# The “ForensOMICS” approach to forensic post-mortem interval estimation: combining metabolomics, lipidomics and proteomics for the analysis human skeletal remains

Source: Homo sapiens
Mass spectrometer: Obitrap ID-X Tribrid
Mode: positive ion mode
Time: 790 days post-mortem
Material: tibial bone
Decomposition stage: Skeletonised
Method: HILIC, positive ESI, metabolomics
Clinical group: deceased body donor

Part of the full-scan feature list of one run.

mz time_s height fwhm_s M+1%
735.2935 455 1.4e5 3 35
194.1169 455 1.1e5 119 -
646.4665 455 8.3e4 3 -
841.5209 455 7.2e4 3 -
504.3363 455 6.8e4 4 -
354.1763 455 6.1e4 5 -
285.1910 456 9.0e4 3 -
358.1712 456 5.7e4 9 -
157.1078 456 5.3e4 5 -
463.2541 456 5.8e4 7 -
164.1275 457 1.7e5 5 -
274.1387 457 1.2e5 5 -
198.1229 457 5.5e4 3 -
363.2131 458 6.5e4 3 -
140.0812 458 6.1e4 5 -
193.0964 458 8.7e4 5 -
115.0861 459 3.4e5 2 -
703.3384 459 6.1e4 5 43
306.8910 460 1.2e5 14 -
145.1330 460 6.2e4 6 -
336.1907 461 5.6e4 5 -
248.1483 461 5.1e4 7 -
662.3127 461 5.0e4 6 -
284.1706 461 1.5e5 4 -
367.1606 463 3.0e5 4 14
118.0858 463 2.9e5 11 -
442.2399 463 1.7e5 4 22
372.2587 463 1.6e5 5 -
596.3084 463 1.4e5 5 -
296.1231 463 1.3e5 5 -
498.2182 463 1.1e5 5 -
295.1391 463 1.1e5 4 -
284.2058 463 9.1e4 29 -
626.0608 463 7.6e4 3 -
568.3983 463 7.5e4 4 -
437.2348 463 7.5e4 4 -
788.6067 463 7.2e4 3 -
129.1018 463 7.2e4 7 -
290.0850 463 7.1e4 5 -
541.2716 463 7.1e4 5 -
349.1827 463 6.5e4 10 -
305.1559 463 6.2e4 5 -
673.9964 463 5.9e4 3 -
329.1809 463 5.8e4 6 -
907.5594 463 5.5e4 4 -
923.6338 463 5.1e4 3 -
315.2128 464 9.7e4 5 -
603.1602 464 1.2e5 4 32
594.2126 464 1.0e5 5 26
595.3068 465 3.2e5 5 -
126.0545 465 2.5e5 16 -
173.4614 465 1.1e5 6 -
382.2444 465 6.8e4 4 -
235.1181 465 5.0e4 4 -
444.2805 465 6.8e4 5 -
210.1230 466 1.5e5 4 -
540.2760 466 7.5e4 9 -
350.1427 466 5.5e4 5 -
273.1912 466 5.2e4 4 -
328.1605 466 7.6e4 7 -
370.2444 468 6.9e4 4 -
660.2975 468 6.2e4 5 50
285.1912 469 7.3e4 5 -
131.1174 470 1.3e5 5 -
141.9581 470 1.0e5 6 -
430.2649 470 8.9e4 6 20
288.1909 471 1.7e5 5 13
118.0858 473 3.0e5 9 -
300.1544 473 1.5e5 5 11
258.1804 473 1.3e5 6 -
611.3132 473 9.7e4 5 -
383.1922 473 9.1e4 6 -
173.4592 473 7.7e4 7 -
345.1874 473 7.3e4 7 -
527.3174 473 7.2e4 3 -
271.1756 473 6.0e4 4 -
143.1174 473 5.7e4 4 -
230.1604 473 1.0e5 4 -
246.1440 473 6.1e4 4 -
358.2076 473 5.7e4 4 -
313.1496 474 2.3e5 6 19
240.1335 474 1.4e5 4 -
484.2390 474 8.4e4 6 -
335.1315 474 7.6e4 4 -
296.1231 474 5.7e4 6 -
200.1387 475 7.9e4 5 -
499.0557 476 7.6e4 3 -
709.8834 476 6.2e4 2 64
497.0587 476 5.6e4 4 -
343.0049 476 5.3e4 5 -
713.0645 477 2.1e5 4 9
338.0492 477 2.1e5 4 -
340.0465 477 2.0e5 4 -
285.0461 477 1.8e5 3 -
711.0675 477 1.5e5 5 -
287.0431 477 1.1e5 5 -
283.0490 477 1.1e5 5 -
336.0520 477 1.0e5 5 -
717.0586 477 9.2e4 4 -
446.0527 477 8.9e4 3 -
709.0703 477 8.7e4 3 -
444.0557 477 8.4e4 4 -
342.0435 477 7.7e4 4 -
393.0500 477 6.4e4 3 -
391.0530 477 6.4e4 4 -
554.0557 477 6.4e4 3 -
179.0399 477 5.7e4 4 -
177.0429 477 5.7e4 4 -
287.1340 477 5.4e4 6 -
552.0580 477 5.3e4 3 -
150.1120 478 2.8e5 5 -
315.1653 478 5.7e4 5 -
237.1226 478 5.4e4 6 -
157.1079 480 1.6e5 3 -
372.2589 480 1.0e5 7 23
228.1699 480 9.4e4 4 -
328.2320 480 8.8e4 7 -
581.7009 480 8.6e4 2 -
284.2059 480 7.5e4 8 -
416.2848 480 7.4e4 9 26
460.3108 480 7.3e4 7 -
263.1381 480 7.0e4 4 -
504.3369 480 6.2e4 3 -
458.2235 480 5.5e4 5 -
708.5095 480 5.4e4 5 -
555.2757 480 5.4e4 6 -
285.1912 480 5.2e4 5 -
229.1539 481 1.5e5 5 -
399.1982 481 7.3e4 4 -
200.1387 482 5.7e4 5 -
123.0548 484 1.5e5 4 -
140.0814 484 1.4e5 5 -
129.1018 484 1.1e5 5 -
570.2866 484 8.9e4 5 -
125.9858 484 8.4e4 62 -
589.2599 484 7.9e4 3 31
259.1756 484 7.8e4 3 -
143.1174 484 7.0e4 6 -
247.1103 484 5.8e4 6 -
159.1123 484 5.7e4 4 -
721.5051 484 5.4e4 6 59
141.9828 484 5.3e4 9 -
468.2807 484 7.2e4 4 -
306.8912 484 5.9e4 5 -
303.8828 485 8.1e4 6 -
271.1757 485 1.3e5 3 -
139.9874 485 1.2e5 10 -
696.3657 485 8.2e4 4 32
387.1872 485 7.4e4 6 -
317.1811 485 6.2e4 3 -
182.9846 486 1.7e5 2 -
159.9686 486 9.3e4 2 -
410.2030 486 7.2e4 6 -
269.1713 486 5.3e4 8 -
330.2127 486 5.1e4 6 -
132.1014 487 3.4e5 7 6
529.2604 487 5.2e4 7 -
384.1875 487 1.2e5 5 -
166.0857 488 3.0e5 7 11
120.0803 488 1.7e5 7 -
409.1830 488 1.7e5 6 19
122.9240 488 1.3e5 3 -
290.8463 488 1.0e5 4 -
206.8852 488 8.6e4 4 -
585.2874 488 7.7e4 8 -
422.1432 488 5.5e4 5 -
629.3136 488 5.3e4 8 -
453.2091 489 1.6e5 3 25
497.2350 489 1.4e5 3 23
365.1570 489 1.3e5 6 -
146.1049 489 9.9e4 5 -
541.2608 489 9.0e4 7 -
321.1303 489 8.5e4 6 -
262.1866 489 7.0e4 3 -
203.1384 489 6.4e4 5 -
126.0657 489 6.4e4 5 -
277.1040 489 6.4e4 5 -
680.4093 489 6.1e4 5 -
691.9577 489 5.5e4 7 69
702.4224 489 5.1e4 4 74
274.8725 489 1.5e5 4 -
190.9113 489 7.3e4 5 -
258.8986 489 7.0e4 6 -
264.8436 489 5.9e4 5 -
112.8953 489 5.6e4 7 -
126.0545 490 2.7e5 11 -
313.8515 490 1.0e5 5 -
118.0858 491 2.7e5 8 -
280.1051 491 2.0e5 3 -
230.1492 491 1.1e5 4 -
188.0700 491 9.9e4 5 -
371.2284 491 8.9e4 7 -
268.1050 491 7.8e4 5 -
356.2286 491 7.4e4 5 -
205.0966 491 7.3e4 5 -
394.1846 491 5.9e4 7 -
455.2244 492 6.1e4 5 -
173.4599 493 1.1e5 2 -
172.1439 493 9.9e4 5 -
247.1280 493 7.8e4 4 -
